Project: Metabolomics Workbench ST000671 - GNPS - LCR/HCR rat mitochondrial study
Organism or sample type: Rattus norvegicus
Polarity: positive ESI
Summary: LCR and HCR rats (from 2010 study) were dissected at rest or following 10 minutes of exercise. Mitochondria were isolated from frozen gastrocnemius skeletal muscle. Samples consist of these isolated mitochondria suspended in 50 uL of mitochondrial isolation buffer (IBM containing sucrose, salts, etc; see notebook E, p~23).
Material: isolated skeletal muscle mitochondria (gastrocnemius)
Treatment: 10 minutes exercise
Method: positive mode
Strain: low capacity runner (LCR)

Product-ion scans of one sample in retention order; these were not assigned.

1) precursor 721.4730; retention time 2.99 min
m/z 57.0718 / 13 | 89.0596 / 8 | 133.0855 / 18 | 165.0911 / 18 | 221.1378 / 8 | 233.1882 / 25 | 277.2147 / 40 | 278.2165 / 12 | 297.1743 / 12 | 335.2311 / 19 | 703.5336 / 14 | 704.5261 / 14 | 712.9484 / 19 | 721.4691 / 1000

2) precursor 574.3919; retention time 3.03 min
m/z 133.0902 / 92 | 147.0771 / 72 | 177.1055 / 69 | 219.1236 / 55 | 277.2140 / 102 | 335.2282 / 54 | 361.2169 / 112 | 445.2575 / 124 | 458.3066 / 63 | 459.3229 / 277 | 557.4304 / 474 | 565.8798 / 237 | 566.3828 / 123 | 574.3990 / 1000

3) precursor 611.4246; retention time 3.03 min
m/z 133.0841 / 36 | 175.0976 / 42 | 281.0466 / 105 | 356.0833 / 30 | 602.9092 / 58 | 611.4276 / 1000

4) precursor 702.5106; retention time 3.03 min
m/z 133.0855 / 16 | 177.1135 / 11 | 233.1876 / 8 | 261.2199 / 10 | 291.1879 / 14 | 573.3622 / 121 | 685.4682 / 60 | 685.4918 / 148 | 702.5115 / 1000

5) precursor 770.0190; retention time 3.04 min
m/z 163.1088 / 75 | 770.0169 / 1000

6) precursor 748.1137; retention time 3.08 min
m/z 100.1129 / 197 | 133.0849 / 634 | 165.0916 / 172 | 251.1608 / 127 | 278.2121 / 179 | 335.2192 / 393 | 505.2664 / 662 | 506.2822 / 302 | 617.3837 / 422 | 618.4009 / 1000 | 618.4235 / 133 | 730.4727 / 362 | 730.5050 / 435 | 730.5325 / 290

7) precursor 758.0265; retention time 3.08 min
m/z 121.0657 / 456 | 133.0855 / 296 | 147.0836 / 240 | 165.0915 / 442 | 177.1152 / 290 | 191.1017 / 244 | 233.1903 / 495 | 277.2149 / 1000 | 278.2215 / 338 | 321.2411 / 276 | 404.2560 / 266 | 426.2649 / 453 | 448.2744 / 357 | 755.5782 / 243

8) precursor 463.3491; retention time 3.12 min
m/z 57.0722 / 58 | 89.0617 / 36 | 113.1300 / 42 | 133.0859 / 47 | 175.0947 / 41 | 219.1245 / 23 | 277.2075 / 32 | 342.0184 / 21 | 342.7091 / 36 | 389.3384 / 53 | 398.7871 / 80 | 446.1280 / 24 | 454.8453 / 25 | 463.3495 / 1000

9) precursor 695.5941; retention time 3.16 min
m/z 351.3089 / 1000 | 580.5372 / 160 | 695.5948 / 276

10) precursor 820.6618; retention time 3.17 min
m/z 89.0607 / 42 | 133.0857 / 165 | 177.1118 / 138 | 221.1376 / 50 | 259.2049 / 74 | 277.2155 / 132 | 309.1908 / 42 | 321.2415 / 59 | 389.3411 / 236 | 579.3363 / 117 | 647.4355 / 49 | 691.4607 / 889 | 803.5856 / 1000 | 817.9929 / 56

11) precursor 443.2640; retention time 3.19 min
m/z 309.2116 / 456 | 323.2304 / 1000 | 383.2814 / 148 | 443.2685 / 959

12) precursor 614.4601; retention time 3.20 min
m/z 121.0835 / 16 | 133.0856 / 22 | 149.0950 / 43 | 163.1045 / 36 | 289.2500 / 32 | 373.1707 / 46 | 373.1925 / 55 | 485.3084 / 430 | 597.4348 / 407 | 614.4588 / 1000

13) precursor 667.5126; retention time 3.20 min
m/z 133.0664 / 15 | 309.2124 / 313 | 323.2233 / 172 | 383.2496 / 19 | 415.2609 / 27 | 607.5006 / 97 | 667.5210 / 1000

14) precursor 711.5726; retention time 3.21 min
m/z 367.2824 / 1000 | 711.5824 / 110

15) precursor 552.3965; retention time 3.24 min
m/z 57.0733 / 36 | 147.0826 / 20 | 209.1196 / 23 | 269.1673 / 53 | 273.2208 / 27 | 277.2142 / 40 | 423.2984 / 66 | 444.3324 / 41 | 467.3299 / 70 | 487.8061 / 36 | 488.3609 / 142 | 532.3641 / 19 | 543.8790 / 131 | 552.3936 / 1000

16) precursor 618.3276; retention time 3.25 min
m/z 133.0854 / 34 | 147.0758 / 38 | 165.0945 / 30 | 191.1000 / 22 | 209.1196 / 21 | 233.1910 / 55 | 277.2137 / 51 | 303.2325 / 27 | 497.7837 / 27 | 498.2892 / 41 | 553.8243 / 29 | 599.3715 / 20 | 616.4437 / 20 | 618.3320 / 1000

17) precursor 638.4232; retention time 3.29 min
m/z 59.0720 / 106 | 354.1892 / 578 | 394.0737 / 274 | 526.1853 / 317 | 553.2767 / 108 | 582.2321 / 1000 | 582.3002 / 926

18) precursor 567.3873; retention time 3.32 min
m/z 57.0729 / 31 | 57.0783 / 21 | 121.0663 / 45 | 165.0937 / 53 | 209.1206 / 59 | 253.1448 / 65 | 461.1876 / 117 | 502.8277 / 61 | 567.3834 / 1000

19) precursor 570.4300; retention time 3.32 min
m/z 165.0893 / 31 | 329.1651 / 244 | 441.2772 / 141 | 441.2978 / 141 | 535.3995 / 113 | 553.4153 / 173 | 570.4315 / 1000

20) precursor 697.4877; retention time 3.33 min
m/z 88.1123 / 64 | 581.2463 / 110 | 637.3077 / 1000 | 637.3441 / 129 | 697.4892 / 360

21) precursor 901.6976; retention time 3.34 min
m/z 143.1564 / 744 | 884.5514 / 258 | 892.6526 / 346 | 901.7076 / 1000

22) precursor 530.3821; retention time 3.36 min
m/z 209.1154 / 51 | 273.2185 / 219 | 289.2494 / 30 | 427.2995 / 37 | 471.3190 / 38 | 488.3491 / 156 | 530.3882 / 1000

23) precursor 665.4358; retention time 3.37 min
m/z 89.0580 / 99 | 133.0867 / 249 | 177.1142 / 93 | 233.1876 / 107 | 277.2161 / 351 | 278.2245 / 59 | 397.2358 / 105 | 648.4403 / 1000

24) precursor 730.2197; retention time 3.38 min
m/z 133.0912 / 488 | 149.0920 / 516 | 559.3748 / 1000

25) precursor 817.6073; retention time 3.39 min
m/z 165.0866 / 1000

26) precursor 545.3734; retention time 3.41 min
m/z 57.0714 / 9 | 121.0670 / 35 | 133.0825 / 36 | 149.0923 / 29 | 177.1102 / 31 | 219.1690 / 47 | 233.1901 / 72 | 263.2087 / 51 | 277.2216 / 101 | 545.3712 / 1000

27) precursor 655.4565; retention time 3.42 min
m/z 277.2190 / 34 | 638.3068 / 1000 | 655.4573 / 325

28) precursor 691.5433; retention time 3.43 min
m/z 133.0849 / 16 | 178.1126 / 10 | 278.2204 / 15 | 279.2289 / 13 | 322.2429 / 10 | 448.2669 / 12 | 449.2655 / 24 | 450.2670 / 18 | 560.3891 / 34 | 561.3922 / 96 | 562.3923 / 120 | 673.5146 / 33 | 674.5144 / 124 | 691.5441 / 1000

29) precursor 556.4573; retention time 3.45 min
m/z 89.0580 / 16 | 133.0856 / 37 | 165.0933 / 20 | 177.1116 / 14 | 209.1153 / 15 | 277.2177 / 17 | 315.1815 / 212 | 371.2340 / 170 | 427.3018 / 197 | 483.3626 / 38 | 539.4305 / 428 | 556.4572 / 1000

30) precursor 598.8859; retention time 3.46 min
m/z 58.0743 / 21 | 87.0410 / 26 | 121.0647 / 75 | 133.0845 / 24 | 147.0814 / 33 | 163.1101 / 35 | 177.1219 / 37 | 233.1884 / 73 | 234.1976 / 81 | 277.2142 / 92 | 278.2200 / 206 | 321.2298 / 37 | 553.2603 / 49 | 598.8879 / 1000

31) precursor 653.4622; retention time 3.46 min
m/z 133.0876 / 10 | 165.0909 / 33 | 177.1134 / 34 | 515.3687 / 115 | 653.4670 / 1000

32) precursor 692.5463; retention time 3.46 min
m/z 135.0919 / 14 | 166.0943 / 13 | 277.2060 / 13 | 279.2227 / 14 | 449.2564 / 22 | 450.2705 / 22 | 451.2765 / 21 | 561.3884 / 37 | 562.3926 / 141 | 563.3926 / 85 | 563.4150 / 22 | 674.5136 / 20 | 675.5157 / 105 | 692.5439 / 1000

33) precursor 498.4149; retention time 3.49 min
m/z 89.0650 / 42 | 121.0615 / 124 | 133.0840 / 52 | 165.0868 / 58 | 219.1727 / 67 | 271.1530 / 563 | 327.2166 / 41 | 369.2599 / 412 | 369.2766 / 108 | 383.2767 / 306 | 463.3657 / 97 | 481.3906 / 410 | 498.4152 / 1000

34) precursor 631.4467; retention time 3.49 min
m/z 87.0431 / 91 | 88.1139 / 41 | 133.0889 / 174 | 219.1736 / 1000 | 571.1309 / 52

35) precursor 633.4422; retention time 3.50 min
m/z 87.0433 / 6 | 121.0659 / 31 | 219.1685 / 37 | 255.1590 / 20 | 277.2127 / 102 | 277.2258 / 21 | 633.4426 / 1000

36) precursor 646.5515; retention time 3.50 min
m/z 121.0639 / 42 | 133.0858 / 80 | 165.0901 / 58 | 177.1121 / 65 | 209.1181 / 42 | 277.2171 / 58 | 278.2193 / 70 | 403.2324 / 116 | 404.2373 / 280 | 405.2393 / 273 | 515.3572 / 78 | 516.3603 / 500 | 517.3641 / 1000 | 629.4895 / 721

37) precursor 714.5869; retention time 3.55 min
m/z 88.1131 / 111 | 132.1378 / 6 | 277.2168 / 6 | 714.5857 / 1000

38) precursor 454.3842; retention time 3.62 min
m/z 121.0684 / 45 | 227.1269 / 458 | 454.3893 / 1000

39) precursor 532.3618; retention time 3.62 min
m/z 89.0575 / 44 | 122.0743 / 44 | 133.0855 / 61 | 145.0649 / 32 | 177.1147 / 85 | 233.1889 / 156 | 253.1393 / 32 | 277.2184 / 219 | 303.2341 / 57 | 315.1793 / 35 | 321.2503 / 36 | 403.2328 / 368 | 515.3598 / 1000

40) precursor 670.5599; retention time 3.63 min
m/z 88.1136 / 186 | 291.2190 / 10 | 541.1686 / 21 | 597.2178 / 49 | 653.2876 / 144 | 653.3547 / 21 | 668.2892 / 6 | 670.5593 / 1000

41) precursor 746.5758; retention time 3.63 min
m/z 133.0831 / 40 | 277.2156 / 8 | 291.2323 / 8 | 403.3459 / 15 | 403.3683 / 23 | 491.2744 / 11 | 603.4164 / 116 | 617.3917 / 24 | 617.4220 / 102 | 711.5430 / 9 | 729.5190 / 9 | 729.5469 / 50 | 729.5685 / 7 | 746.5773 / 1000

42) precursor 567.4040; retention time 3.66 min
m/z 57.0713 / 15 | 121.0633 / 15 | 165.0926 / 25 | 233.1920 / 86 | 255.1477 / 32 | 446.7697 / 28 | 567.4017 / 1000

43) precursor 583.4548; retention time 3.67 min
m/z 87.0427 / 88 | 121.0660 / 44 | 165.0862 / 70 | 176.0967 / 40 | 191.1035 / 55 | 209.1305 / 72 | 233.1907 / 61 | 271.1553 / 49 | 277.2188 / 99 | 359.1937 / 94 | 359.2113 / 320 | 427.3012 / 62 | 471.3290 / 930 | 583.4540 / 1000

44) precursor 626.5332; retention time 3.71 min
m/z 88.1131 / 227 | 626.5342 / 1000

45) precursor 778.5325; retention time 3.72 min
m/z 133.0813 / 16 | 219.1744 / 29 | 319.2284 / 16 | 519.2662 / 31 | 637.4780 / 23 | 655.3156 / 82 | 718.2874 / 25 | 778.5394 / 1000

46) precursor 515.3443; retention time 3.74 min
m/z 57.0761 / 20 | 273.1568 / 272 | 274.1626 / 65 | 384.2999 / 52 | 385.2749 / 155 | 386.3071 / 78 | 498.4089 / 177 | 515.3477 / 1000

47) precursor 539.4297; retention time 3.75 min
m/z 87.0491 / 52 | 89.0549 / 79 | 165.0913 / 243 | 277.2132 / 70 | 315.1828 / 354 | 427.2892 / 141 | 427.3065 / 546 | 539.4232 / 1000

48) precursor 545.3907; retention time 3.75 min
m/z 57.0715 / 6 | 57.0798 / 7 | 119.0824 / 14 | 121.0655 / 16 | 121.0696 / 14 | 133.0846 / 22 | 147.0782 / 16 | 165.0958 / 43 | 277.2123 / 48 | 321.2426 / 6 | 545.3912 / 1000

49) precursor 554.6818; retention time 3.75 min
m/z 57.0708 / 88 | 59.0621 / 400 | 111.0414 / 122 | 147.0658 / 106 | 239.2398 / 584 | 315.1699 / 52 | 385.2917 / 562 | 385.3014 / 195 | 403.3072 / 758 | 427.3092 / 630 | 537.3857 / 1000

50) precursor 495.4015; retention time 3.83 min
m/z 121.0618 / 39 | 165.0936 / 45 | 271.1525 / 646 | 383.2778 / 1000 | 495.4057 / 745

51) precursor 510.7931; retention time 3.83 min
m/z 57.0715 / 686 | 58.0793 / 778 | 59.0649 / 262 | 60.0808 / 352 | 121.0750 / 125 | 184.0694 / 616 | 383.2763 / 1000 | 445.2874 / 719

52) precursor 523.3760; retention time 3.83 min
m/z 233.1963 / 51 | 277.2133 / 56 | 523.3763 / 1000

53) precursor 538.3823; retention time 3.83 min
m/z 121.0672 / 947 | 135.0799 / 1000

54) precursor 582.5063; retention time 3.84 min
m/z 88.0755 / 28 | 88.1123 / 302 | 580.6539 / 15 | 582.5084 / 1000

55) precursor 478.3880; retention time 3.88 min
m/z 88.0779 / 168 | 88.1135 / 468 | 418.1602 / 33 | 478.3826 / 1000

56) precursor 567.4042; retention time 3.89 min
m/z 57.0718 / 53 | 277.2212 / 193 | 567.3972 / 1000

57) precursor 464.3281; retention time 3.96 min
m/z 57.0727 / 93 | 89.0593 / 62 | 121.0618 / 91 | 147.0831 / 80 | 233.1942 / 302 | 277.2190 / 110 | 321.2424 / 177 | 464.3278 / 1000

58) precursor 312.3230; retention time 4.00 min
m/z 57.0710 / 119 | 121.0600 / 261 | 183.1004 / 1000 | 295.1900 / 271

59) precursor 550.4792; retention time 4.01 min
m/z 55.0569 / 32 | 100.1114 / 227 | 550.4839 / 1000

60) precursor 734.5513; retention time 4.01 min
m/z 133.0882 / 142 | 161.0949 / 208 | 165.0905 / 317 | 177.1152 / 574 | 183.1013 / 167 | 273.1864 / 339 | 273.2222 / 407 | 335.2557 / 526 | 335.2691 / 226 | 379.2811 / 1000 | 423.2988 / 423 | 423.3271 / 169 | 491.3646 / 91 | 717.5197 / 550

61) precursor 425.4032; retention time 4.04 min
m/z 57.0717 / 60 | 89.0611 / 54 | 121.0646 / 108 | 122.0687 / 73 | 165.0913 / 73 | 183.1006 / 1000 | 184.1044 / 597 | 259.0300 / 40 | 295.2259 / 198 | 296.2299 / 232

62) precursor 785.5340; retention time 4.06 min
m/z 133.0815 / 250 | 177.1120 / 288 | 184.0777 / 685 | 209.1137 / 313 | 233.1912 / 441 | 277.2206 / 361 | 333.2775 / 263 | 395.3073 / 287 | 395.3217 / 430 | 425.1907 / 595 | 425.7628 / 447 | 626.4896 / 722 | 767.5203 / 400 | 767.5408 / 1000

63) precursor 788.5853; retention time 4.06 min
m/z 169.1592 / 21 | 184.0750 / 77 | 610.3356 / 24 | 647.5026 / 33 | 788.5839 / 1000

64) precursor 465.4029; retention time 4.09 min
m/z 282.0527 / 1000 | 282.9855 / 334 | 463.7867 / 214

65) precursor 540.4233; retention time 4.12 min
m/z 57.0736 / 11 | 73.0294 / 12 | 121.0661 / 25 | 133.0876 / 9 | 165.0894 / 32 | 209.1162 / 18 | 271.1544 / 254 | 277.2147 / 8 | 299.1492 / 154 | 383.2727 / 33 | 411.2667 / 8 | 411.2822 / 24 | 538.7082 / 11 | 540.4277 / 1000

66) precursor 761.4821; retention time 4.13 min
m/z 179.1061 / 42 | 203.1423 / 38 | 219.1745 / 1000 | 744.4587 / 105 | 761.4841 / 947

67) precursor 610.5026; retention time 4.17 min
m/z 88.1143 / 270 | 89.0655 / 60 | 99.0483 / 42 | 147.0781 / 51 | 211.1678 / 431 | 233.1920 / 96 | 277.2037 / 105 | 277.2230 / 315 | 481.1464 / 46 | 537.2137 / 146 | 545.8618 / 49 | 593.2647 / 1000 | 593.4436 / 231 | 608.4655 / 104

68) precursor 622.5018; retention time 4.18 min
m/z 83.0818 / 51 | 89.0619 / 33 | 100.1122 / 135 | 133.0851 / 57 | 235.1953 / 43 | 277.2150 / 29 | 278.2294 / 82 | 279.2107 / 24 | 493.2838 / 47 | 527.2192 / 65 | 605.3831 / 52 | 605.4079 / 238 | 605.4472 / 87 | 622.4992 / 1000

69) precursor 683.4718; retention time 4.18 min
m/z 57.0782 / 25 | 119.0863 / 76 | 133.0829 / 28 | 219.1796 / 36 | 233.1866 / 50 | 238.1621 / 19 | 642.2786 / 62 | 666.3348 / 273 | 683.4645 / 1000

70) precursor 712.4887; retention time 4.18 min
m/z 133.0650 / 5 | 134.0682 / 16 | 147.0807 / 44 | 652.2637 / 35 | 712.4929 / 1000

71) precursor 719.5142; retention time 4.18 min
m/z 177.1131 / 495 | 259.2046 / 28 | 659.2628 / 182 | 711.0084 / 212 | 711.0197 / 236 | 719.5198 / 1000

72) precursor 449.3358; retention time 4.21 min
m/z 59.0619 / 376 | 449.3424 / 1000

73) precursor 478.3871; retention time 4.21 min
m/z 88.0767 / 27 | 88.1129 / 757 | 478.3820 / 1000

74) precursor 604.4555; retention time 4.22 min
m/z 133.0839 / 11 | 177.1109 / 24 | 213.0896 / 30 | 213.1042 / 20 | 363.1707 / 48 | 363.1821 / 197 | 475.3073 / 259 | 481.3648 / 20 | 587.4312 / 339 | 604.4536 / 1000

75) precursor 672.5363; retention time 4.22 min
m/z 133.0863 / 12 | 147.0817 / 17 | 165.0875 / 13 | 177.1043 / 37 | 193.1228 / 10 | 265.1561 / 25 | 291.2310 / 30 | 403.2272 / 49 | 529.3605 / 43 | 529.3759 / 117 | 655.5137 / 291 | 672.5333 / 1000

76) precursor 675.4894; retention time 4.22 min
m/z 89.0613 / 21 | 133.0853 / 51 | 184.0725 / 10 | 239.1067 / 11 | 610.9108 / 82 | 666.9772 / 230 | 667.4639 / 38 | 667.4821 / 19 | 675.4876 / 1000

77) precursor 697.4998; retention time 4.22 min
m/z 177.1090 / 118 | 233.1935 / 118 | 632.9259 / 167 | 688.9938 / 174 | 697.5089 / 1000

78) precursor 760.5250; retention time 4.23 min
m/z 133.0864 / 219 | 177.1076 / 51 | 177.1174 / 51 | 184.0750 / 157 | 235.1359 / 59 | 261.2219 / 62 | 273.2206 / 191 | 291.2282 / 197 | 417.3776 / 371 | 467.3393 / 111 | 477.3613 / 84 | 491.2750 / 57 | 617.4279 / 866 | 743.5627 / 1000

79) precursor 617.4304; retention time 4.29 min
m/z 277.2191 / 44 | 557.1731 / 125 | 617.4271 / 1000

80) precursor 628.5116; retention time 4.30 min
m/z 133.0839 / 40 | 177.0915 / 42 | 177.1143 / 18 | 291.2334 / 51 | 359.2037 / 57 | 397.2948 / 20 | 417.3672 / 24 | 471.3320 / 41 | 485.3431 / 189 | 485.3716 / 16 | 499.3702 / 20 | 611.4302 / 44 | 611.4845 / 268 | 628.5176 / 1000

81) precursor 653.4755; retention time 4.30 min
m/z 57.0735 / 19 | 133.0859 / 52 | 177.1178 / 19 | 351.2245 / 18 | 353.1846 / 22 | 447.1720 / 104 | 524.3392 / 22 | 580.3831 / 34 | 588.9016 / 39 | 636.4572 / 18 | 644.9595 / 143 | 645.4668 / 30 | 651.3632 / 49 | 653.4720 / 1000

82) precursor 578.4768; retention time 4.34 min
m/z 89.0623 / 19 | 100.1116 / 255 | 133.0840 / 59 | 150.0995 / 25 | 177.1035 / 27 | 184.0755 / 55 | 193.1259 / 42 | 266.1635 / 50 | 277.2253 / 51 | 278.2222 / 76 | 279.2205 / 85 | 449.2484 / 22 | 561.3853 / 558 | 578.4810 / 1000

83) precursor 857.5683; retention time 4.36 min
m/z 808.6099 / 49 | 857.5632 / 1000

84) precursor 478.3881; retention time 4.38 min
m/z 88.0795 / 201 | 88.1138 / 1000 | 223.0632 / 65 | 281.0494 / 110 | 371.1018 / 42

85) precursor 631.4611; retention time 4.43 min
m/z 57.0755 / 58 | 121.0699 / 19 | 133.0862 / 56 | 165.0947 / 11 | 177.1127 / 45 | 353.2134 / 32 | 510.8147 / 116 | 566.8959 / 183 | 622.9541 / 262 | 631.4651 / 1000

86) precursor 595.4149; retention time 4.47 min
m/z 133.0813 / 27 | 159.0770 / 10 | 215.1632 / 35 | 595.4216 / 1000

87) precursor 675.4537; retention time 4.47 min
m/z 321.3073 / 57 | 321.3227 / 37 | 338.3432 / 1000 | 675.4489 / 738

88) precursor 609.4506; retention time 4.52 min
m/z 133.0865 / 76 | 184.0747 / 30 | 432.7427 / 46 | 544.8821 / 464 | 600.9453 / 325 | 609.4526 / 1000

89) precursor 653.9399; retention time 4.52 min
m/z 77.0400 / 70 | 189.0328 / 28 | 233.1881 / 92 | 391.1020 / 40 | 589.3052 / 49 | 589.4062 / 195 | 637.3174 / 101 | 653.9362 / 1000

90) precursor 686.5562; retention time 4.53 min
m/z 133.0850 / 46 | 403.2313 / 193 | 493.3783 / 44 | 515.3722 / 45 | 529.3770 / 61 | 529.4013 / 15 | 557.3964 / 31 | 557.4297 / 62 | 644.2897 / 151 | 645.2993 / 476 | 669.5192 / 68 | 669.5406 / 34 | 686.5565 / 1000

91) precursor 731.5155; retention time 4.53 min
m/z 219.1750 / 58 | 447.2655 / 21 | 643.2960 / 52 | 731.5222 / 1000
